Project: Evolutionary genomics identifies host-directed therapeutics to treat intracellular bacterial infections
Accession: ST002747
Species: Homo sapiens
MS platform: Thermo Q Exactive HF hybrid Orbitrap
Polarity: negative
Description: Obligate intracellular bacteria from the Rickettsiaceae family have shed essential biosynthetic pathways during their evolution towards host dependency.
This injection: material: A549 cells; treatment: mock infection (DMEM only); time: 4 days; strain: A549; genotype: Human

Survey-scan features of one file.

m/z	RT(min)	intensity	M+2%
132.8678	1.19	5.0e5	-
207.8367	1.19	3.5e5	-
329.2698	1.19	2.1e5	-
170.8708	1.19	2.0e5	-
215.8684	1.19	1.6e5	-
211.1340	1.19	1.1e5	-
209.8337	1.19	1.1e5	-
217.8655	1.19	1.0e5	-
205.8396	1.20	3.5e5	-
94.9251	1.20	3.2e5	-
271.1916	1.20	3.0e5	-
173.0818	1.20	2.7e5	-
254.0306	1.20	2.2e5	-
231.0875	1.20	2.1e5	-
136.8630	1.20	1.6e5	-
219.8453	1.20	1.3e5	-
253.8268	1.20	1.1e5	-
167.0019	1.21	6.0e5	-
119.9469	1.21	1.9e5	-
193.0869	1.21	1.9e5	-
283.1915	1.21	1.5e5	-
159.0074	1.21	1.4e5	-
172.8677	1.21	1.3e5	-
126.0559	1.21	1.0e5	-
61.9883	1.21	1.2e6	-
270.0257	1.21	6.9e5	-
195.1390	1.21	3.5e5	-
176.9980	1.21	2.8e5	-
141.0556	1.21	2.0e5	-
223.9000	1.21	1.4e5	-
252.0734	1.22	1.1e6	8
257.1395	1.22	2.9e5	-
241.0105	1.22	2.0e5	-
143.0712	1.22	1.3e5	-
299.8661	1.22	1.3e5	-
122.0247	1.22	1.1e5	-
269.1758	1.22	1.0e5	-
225.0170	1.23	9.4e5	-
185.0819	1.23	8.7e5	-
259.8161	1.23	5.9e5	-
257.1759	1.23	5.7e5	-
221.9028	1.23	3.6e5	-
343.2127	1.23	2.9e5	-
253.1446	1.23	2.3e5	-
146.9874	1.23	2.2e5	-
155.0713	1.23	1.8e5	-
214.9882	1.23	1.4e5	-
117.0191	1.23	1.3e5	-
93.0079	1.23	1.2e5	-
258.8189	1.23	1.2e5	-
289.1293	1.23	1.1e5	-
162.9986	1.23	1.0e5	-
127.0764	1.23	6.5e5	-
187.1339	1.23	5.4e5	-
153.8685	1.23	1.9e5	-
231.1237	1.23	1.7e5	-
112.0404	1.23	1.5e5	-
193.0505	1.23	1.3e5	-
165.0556	1.23	1.2e5	-
201.0769	1.23	1.2e5	-
185.0505	1.24	5.3e5	-
228.0700	1.24	2.4e5	-
99.9258	1.24	2.3e5	-
85.0295	1.24	2.0e5	-
270.2076	1.24	1.2e5	-
413.2842	1.24	1.1e5	-
183.0662	1.25	4.1e5	-
187.8609	1.25	2.8e5	-
193.8155	1.25	2.4e5	-
273.1345	1.25	2.3e5	-
148.9646	1.25	2.2e5	-
127.0012	1.25	1.6e5	-
399.2688	1.25	1.4e5	-
265.1422	1.25	1.1e5	-
139.0764	1.25	1.0e5	-
261.8924	1.25	1.0e5	-
145.0869	1.26	9.1e5	-
385.2530	1.26	4.2e5	-
169.0506	1.26	4.2e5	-
187.0975	1.26	4.1e5	-
125.0607	1.26	3.3e5	-
94.9950	1.26	2.6e5	-
189.8580	1.26	1.8e5	-
256.8220	1.26	1.4e5	-
188.9979	1.26	1.2e5	-
207.0429	1.26	1.1e5	-
155.8656	1.26	1.1e5	-
331.9079	1.26	1.0e5	-
82.9720	1.26	2.2e5	-
383.1431	1.26	1.6e5	-
320.1997	1.26	1.5e5	-
308.9981	1.26	1.3e5	-
163.8973	1.26	1.2e5	-
198.8084	1.26	1.2e5	-
237.1132	1.26	1.1e5	-
284.2231	1.27	1.2e6	-
315.1814	1.27	5.5e5	-
92.9957	1.27	3.6e5	-
233.1546	1.27	2.9e5	-
169.0869	1.27	2.3e5	-
